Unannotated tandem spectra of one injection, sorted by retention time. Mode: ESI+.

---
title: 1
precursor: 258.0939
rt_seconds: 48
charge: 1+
mass_to_charge: [102.055, 112.051, 113.069, 123.044, 135.999, 158.846, 195.089, 213.088, 214.091, 217.068, 222.114, 258.093]
relInt: [9, 10, 4, 5, 4, 4, 5, 4, 6, 7, 4, 100]

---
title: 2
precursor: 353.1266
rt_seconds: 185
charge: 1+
mass_to_charge: [150.055, 159.081, 187.076, 201.092, 203.071, 215.107, 229.084, 243.102, 261.114, 271.097, 275.095, 289.109, 307.119, 311.125, 317.104, 335.116, 335.154, 353.123]
relInt: [47, 25, 25, 37, 25, 31, 36, 30, 28, 30, 30, 34, 34, 25, 30, 64, 26, 100]

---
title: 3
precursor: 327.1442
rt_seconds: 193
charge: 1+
mass_to_charge: [119.086, 135.080, 147.080, 149.060, 161.096, 189.091, 203.070, 203.107, 217.085, 221.080, 231.101, 245.118, 249.075, 249.112, 263.129, 291.124, 309.095, 309.131]
relInt: [50, 51, 50, 50, 67, 75, 50, 100, 56, 66, 92, 74, 61, 57, 91, 65, 49, 53]

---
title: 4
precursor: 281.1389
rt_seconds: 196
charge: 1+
mass_to_charge: [147.080, 161.060, 161.096, 175.076, 175.112, 189.091, 193.086, 203.070, 203.106, 217.087, 217.122, 221.045, 221.080, 235.097, 245.117, 263.092, 263.129, 281.137]
relInt: [38, 36, 38, 66, 48, 49, 50, 38, 45, 38, 68, 38, 54, 54, 49, 53, 69, 100]

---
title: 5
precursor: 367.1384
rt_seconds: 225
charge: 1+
mass_to_charge: [173.096, 201.090, 215.107, 229.122, 243.102, 243.137, 247.097, 261.111, 275.128, 289.108, 289.144, 303.122, 303.159, 321.133, 331.154, 349.127, 349.167, 367.137]
relInt: [41, 49, 43, 47, 52, 44, 47, 38, 45, 47, 53, 37, 39, 44, 62, 52, 70, 100]

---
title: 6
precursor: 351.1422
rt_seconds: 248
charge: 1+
mass_to_charge: [157.101, 185.096, 189.091, 203.107, 213.092, 217.122, 231.101, 245.117, 259.096, 259.132, 273.113, 273.149, 291.123, 301.144, 319.118, 333.133, 333.170, 351.142]
relInt: [29, 32, 35, 31, 37, 30, 39, 34, 34, 34, 49, 43, 36, 33, 41, 37, 44, 100]

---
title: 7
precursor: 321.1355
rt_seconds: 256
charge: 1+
mass_to_charge: [173.096, 187.112, 201.091, 201.127, 215.107, 229.086, 229.122, 243.102, 243.138, 247.096, 261.076, 261.113, 261.149, 275.164, 289.109, 303.123, 303.160, 321.133]
relInt: [43, 41, 60, 40, 59, 39, 37, 51, 61, 40, 35, 66, 44, 39, 41, 34, 67, 100]

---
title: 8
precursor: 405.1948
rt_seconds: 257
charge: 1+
mass_to_charge: [95.050, 107.086, 119.086, 135.081, 145.101, 161.096, 173.096, 211.112, 229.123, 267.138, 285.149, 299.165, 327.160, 345.133, 369.169, 373.167, 387.183, 405.191]
relInt: [26, 28, 28, 27, 26, 29, 26, 29, 30, 34, 28, 30, 39, 31, 28, 36, 52, 100]

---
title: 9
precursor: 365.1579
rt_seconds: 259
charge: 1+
mass_to_charge: [119.086, 157.101, 199.112, 213.092, 227.107, 231.102, 245.117, 259.133, 269.118, 273.113, 287.128, 287.164, 305.139, 315.123, 333.134, 347.148, 347.187, 365.158]
relInt: [39, 41, 41, 47, 55, 46, 58, 46, 38, 56, 68, 40, 40, 42, 65, 41, 55, 100]

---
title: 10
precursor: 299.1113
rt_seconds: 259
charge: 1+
mass_to_charge: [105.070, 107.086, 119.086, 123.081, 133.101, 147.080, 161.096, 165.091, 179.107, 189.091, 193.086, 207.065, 207.101, 211.058, 221.116, 249.112, 267.122, 299.110]
relInt: [9, 8, 9, 8, 10, 8, 12, 8, 10, 10, 8, 8, 15, 9, 12, 9, 9, 100]

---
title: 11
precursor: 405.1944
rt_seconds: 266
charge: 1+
mass_to_charge: [105.071, 109.065, 119.086, 135.081, 137.060, 145.101, 151.076, 189.091, 239.108, 285.149, 309.149, 313.144, 327.160, 342.208, 355.157, 373.167, 387.178, 405.190]
relInt: [27, 31, 28, 36, 32, 28, 26, 27, 31, 27, 31, 31, 48, 26, 26, 37, 37, 100]

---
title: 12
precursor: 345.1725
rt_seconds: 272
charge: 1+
mass_to_charge: [155.071, 169.101, 173.081, 217.050, 225.128, 226.217, 239.143, 253.126, 267.139, 285.113, 285.149, 299.165, 313.108, 313.144, 327.122, 327.159, 327.197, 345.169]
relInt: [29, 18, 20, 29, 19, 20, 20, 19, 26, 31, 35, 29, 22, 29, 19, 42, 20, 100]

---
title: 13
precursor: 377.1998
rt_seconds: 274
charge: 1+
mass_to_charge: [119.086, 225.127, 229.122, 239.108, 239.143, 257.117, 257.154, 271.137, 281.154, 285.149, 299.128, 299.164, 317.139, 327.157, 345.133, 345.171, 359.186, 377.196]
relInt: [28, 30, 32, 35, 27, 34, 33, 29, 30, 31, 40, 46, 41, 28, 40, 40, 41, 100]

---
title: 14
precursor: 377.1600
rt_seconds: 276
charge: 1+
mass_to_charge: [133.101, 211.112, 229.122, 239.107, 239.143, 243.138, 257.118, 271.133, 285.149, 299.128, 299.164, 317.139, 317.175, 327.159, 345.133, 345.170, 359.186, 377.158]
relInt: [29, 34, 30, 29, 29, 31, 36, 40, 34, 51, 57, 35, 42, 31, 40, 57, 46, 100]

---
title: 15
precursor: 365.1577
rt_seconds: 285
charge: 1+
mass_to_charge: [119.086, 133.101, 161.096, 199.112, 213.127, 217.122, 227.108, 227.143, 231.137, 245.118, 255.137, 273.113, 287.129, 287.165, 333.137, 333.165, 347.187, 365.158]
relInt: [41, 43, 43, 48, 43, 41, 45, 45, 40, 57, 42, 53, 42, 61, 53, 53, 45, 100]

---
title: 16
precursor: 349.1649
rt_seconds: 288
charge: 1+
mass_to_charge: [95.086, 135.081, 145.101, 171.117, 173.096, 187.111, 201.127, 215.107, 229.122, 243.138, 257.117, 271.133, 271.170, 289.143, 317.139, 317.175, 331.191, 349.163]
relInt: [32, 30, 32, 34, 36, 36, 33, 40, 49, 38, 47, 44, 44, 38, 47, 35, 52, 100]

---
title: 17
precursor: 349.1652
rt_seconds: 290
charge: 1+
mass_to_charge: [135.081, 159.117, 173.096, 187.112, 201.128, 211.113, 215.107, 229.123, 243.138, 257.117, 271.134, 271.170, 289.144, 317.139, 317.175, 331.159, 331.187, 349.163]
relInt: [27, 29, 32, 39, 30, 29, 37, 47, 42, 51, 53, 38, 51, 59, 34, 33, 35, 100]

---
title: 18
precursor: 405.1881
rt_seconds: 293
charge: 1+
mass_to_charge: [95.086, 107.086, 119.086, 121.102, 133.102, 135.081, 145.101, 161.096, 215.106, 239.144, 285.149, 295.134, 313.144, 327.159, 331.117, 373.165, 387.218, 405.187]
relInt: [25, 29, 32, 24, 31, 29, 32, 24, 24, 24, 24, 26, 28, 33, 23, 44, 31, 100]

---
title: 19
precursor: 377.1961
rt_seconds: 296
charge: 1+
mass_to_charge: [95.086, 107.086, 119.086, 161.096, 211.112, 225.127, 229.121, 243.101, 257.118, 271.133, 285.113, 285.149, 299.164, 317.175, 327.159, 345.170, 359.184, 377.194]
relInt: [31, 40, 39, 31, 35, 34, 32, 32, 39, 38, 35, 37, 55, 34, 40, 49, 35, 100]

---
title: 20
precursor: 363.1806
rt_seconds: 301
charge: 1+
mass_to_charge: [133.102, 225.127, 229.123, 243.138, 253.123, 257.153, 271.133, 285.149, 285.185, 289.144, 303.160, 313.144, 313.181, 331.154, 331.192, 345.169, 345.207, 363.179]
relInt: [27, 27, 33, 33, 27, 25, 33, 50, 29, 25, 34, 34, 28, 47, 28, 26, 38, 100]

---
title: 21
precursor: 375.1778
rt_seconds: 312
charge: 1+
mass_to_charge: [149.096, 157.101, 159.117, 215.108, 237.127, 241.122, 255.138, 269.118, 271.133, 283.133, 297.149, 297.186, 301.144, 315.159, 343.154, 343.191, 357.206, 375.178]
relInt: [28, 29, 26, 29, 30, 34, 31, 26, 28, 49, 36, 29, 35, 38, 62, 40, 26, 100]

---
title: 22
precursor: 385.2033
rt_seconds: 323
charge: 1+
mass_to_charge: [95.086, 105.070, 107.086, 119.086, 123.081, 133.101, 135.081, 135.117, 145.102, 159.117, 173.097, 201.128, 237.128, 325.142, 325.180, 353.176, 367.190, 385.200]
relInt: [21, 18, 21, 18, 15, 18, 16, 15, 15, 21, 20, 16, 16, 15, 22, 18, 15, 100]

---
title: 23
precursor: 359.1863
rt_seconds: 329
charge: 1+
mass_to_charge: [95.086, 99.045, 107.086, 121.101, 133.101, 135.080, 145.102, 161.097, 225.127, 239.144, 267.138, 281.154, 281.192, 285.149, 299.164, 327.159, 327.196, 359.184]
relInt: [18, 45, 19, 22, 28, 18, 19, 23, 22, 21, 20, 17, 23, 24, 28, 36, 20, 100]

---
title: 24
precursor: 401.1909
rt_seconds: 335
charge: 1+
mass_to_charge: [95.086, 107.086, 109.102, 133.102, 135.080, 145.102, 161.096, 173.133, 175.112, 189.091, 298.304, 325.177, 327.159, 357.206, 369.169, 369.208, 383.222, 401.189]
relInt: [25, 21, 15, 18, 32, 19, 15, 15, 16, 14, 15, 14, 16, 30, 24, 15, 19, 100]

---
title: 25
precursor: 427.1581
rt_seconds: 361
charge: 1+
mass_to_charge: [81.070, 95.086, 107.086, 119.086, 121.102, 127.076, 133.102, 163.112, 173.097, 175.113, 191.107, 197.134, 299.071, 307.061, 321.149, 339.103, 395.226, 427.156]
relInt: [2, 2, 3, 3, 4, 2, 3, 2, 3, 2, 2, 2, 4, 4, 3, 3, 4, 100]

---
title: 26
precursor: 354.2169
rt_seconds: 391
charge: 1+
mass_to_charge: [178.120, 192.099, 318.240, 354.217]
relInt: [5, 17, 100, 30]

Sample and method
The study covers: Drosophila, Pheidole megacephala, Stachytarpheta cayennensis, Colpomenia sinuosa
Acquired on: Q Exactive
Sample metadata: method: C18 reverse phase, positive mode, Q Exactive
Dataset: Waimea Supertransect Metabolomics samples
